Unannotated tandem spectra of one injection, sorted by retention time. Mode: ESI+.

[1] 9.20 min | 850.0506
large	807.9910 850.0485
medium	223.0622 285.0102 355.0739 371.1054 577.1237 675.9822 808.9995
small	175.1363 188.0833 188.1099 233.1785 238.9543 245.9311 277.9384 283.0501 297.0288 297.0819 299.9091 319.9289 326.9687 339.9439 341.0093 372.1039 373.0911 375.0721 411.9414 429.0807 446.0978 469.9796 495.2639 583.9618 655.9750 807.8854 808.0943

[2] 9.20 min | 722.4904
large	495.2664 663.4553
medium	383.1492 439.1634 439.1973 440.2105 496.2742 551.3282 607.3971 608.3906 664.4543 665.4637
small	177.0912 217.1886 247.1650 251.0477 326.8430 327.0784 328.0890 348.1825 365.9799 382.9237 384.1584 385.1302 414.3037 441.2120 495.1754 497.2422 497.3010 552.3228 552.4257 608.2975 609.3964 663.3350 665.3832 685.4473

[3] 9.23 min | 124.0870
large	124.0864
small	106.0736 107.0365

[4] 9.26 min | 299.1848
large	93.0629 101.0609 189.9786
medium	233.8916

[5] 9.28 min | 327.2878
large	327.2874
medium	91.0526 211.1092 261.8991 284.9066
small	211.0517 256.8816

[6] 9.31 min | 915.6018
large	915.6013
medium	299.2627 645.3378
small	124.0756 199.0215 219.1027 300.2628 305.0577 323.1494 327.2916 328.2695 328.2955 329.1365 342.2915 347.0788 347.1071 365.1097 406.1460 407.1378 421.1495 551.4977 552.4999 553.5084 571.5116 580.1074 599.4695 599.5123 645.2839 646.3122 646.3478 673.3067 673.3753 693.2890 735.2108 911.6241 912.6756

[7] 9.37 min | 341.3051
large	341.3054
medium	121.0678 163.1510 177.0624 234.1225 339.3452
small	320.0530

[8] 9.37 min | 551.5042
large	551.5051
medium	111.0705 111.1199 183.1315 229.2103 265.0043 271.2439 282.2917 311.2648 327.2170 346.1389 491.4178
small	109.8643 283.8694 339.4087 413.3990 498.3903 505.4092

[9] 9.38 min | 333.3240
large	333.3264
medium	123.1065
small	145.1832 273.2912 287.1211 308.8306 313.3291 318.2950 320.3163 331.2034

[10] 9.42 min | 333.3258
large	333.3211
medium	124.0855 155.1106 163.9043 275.2731 290.8177 318.3041
small	83.9645 187.0599 250.1307 331.2050

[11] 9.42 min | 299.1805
large	299.1810
medium	126.0616 188.0441 229.1417 281.1734 297.2520
small	154.0838

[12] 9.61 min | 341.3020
large	243.2422 258.0339 295.2271 307.1791
medium	81.0778 212.9271 265.2455 283.2305 285.0650

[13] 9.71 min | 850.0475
large	371.1020 807.9962 850.0463
medium	98.0678 223.0568 225.0416 236.9579 255.9783 266.9996 299.0644 299.0925 300.0573 312.1562 355.0768 359.0270 359.9466 371.9717 372.1038 373.1050 422.1043 429.0735 431.9402 445.1231 446.1196 503.1496 563.9658 675.9566 807.9243 808.9938 815.2001
small	249.0417 285.0030 339.9475 354.9883 357.0887 543.9098

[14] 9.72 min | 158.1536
large	158.1539
medium	133.9765

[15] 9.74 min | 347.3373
large	347.3362
medium	287.1390
small	299.0076 330.0529

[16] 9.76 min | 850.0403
large	355.0608 807.9932 809.0020 850.0500
medium	132.1039 194.9848 249.9036 270.9803 299.0737 299.2639 299.9263 301.0601 303.0142 319.9113 356.0728 359.0282 371.0768 371.1161 372.0945 384.9270 389.1094 391.9321 431.8921 446.0916 451.9510 452.9414 471.9498 477.8475 496.2590 500.9948 629.2814 655.8853 675.9630 694.5095 815.1908 816.2018

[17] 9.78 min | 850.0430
large	807.9960 850.0433
medium	675.9792 809.0138
small	245.9288 292.9213 298.9137 299.9240 324.9413 339.9445 344.9655 348.9811 359.9497 371.0955 373.1345 388.9967 391.9349 403.9511 431.9482 451.9478 471.9744 518.3742 523.8986 523.9363 532.7704 543.9569 563.3621 563.9518 564.0077 565.9672 566.9362 584.9714 695.9816 737.6742 765.9497 810.0191

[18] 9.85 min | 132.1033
large	132.1000
medium	86.0940 121.9667

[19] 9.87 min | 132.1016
large	132.1027
medium	131.0850 132.0603
small	132.0804

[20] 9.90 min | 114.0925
large	114.0917
medium	114.0305

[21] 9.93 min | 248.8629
large	124.0856
medium	125.0944 247.1681
small	90.9813 124.0563 126.0680 148.0862 165.0941 182.8941 189.1108 206.1127 206.1392 207.1165 207.1436 247.1302

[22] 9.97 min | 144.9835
large	114.9593 118.9709 121.9652 132.9684 134.9606 144.9869
medium	84.9593 99.9658 100.9747 103.9532 108.9404 114.9299 115.9616 116.9627 117.9624 119.9731 120.9502 122.0176 133.9724 135.9638 135.9833 137.9829
small	85.9563 117.9918 131.9580

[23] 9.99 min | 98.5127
large	86.0062 90.9496 95.9959
small	87.0023

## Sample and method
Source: Staphylococcus capitis
Instrument: maXis
Run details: setting: healthy human skin isolate; material: bacterial culture supernatant extract; medium: Tryptic Soy Broth; extract: methanol
Dataset: Staphylococcus healthy skin isolates
Repository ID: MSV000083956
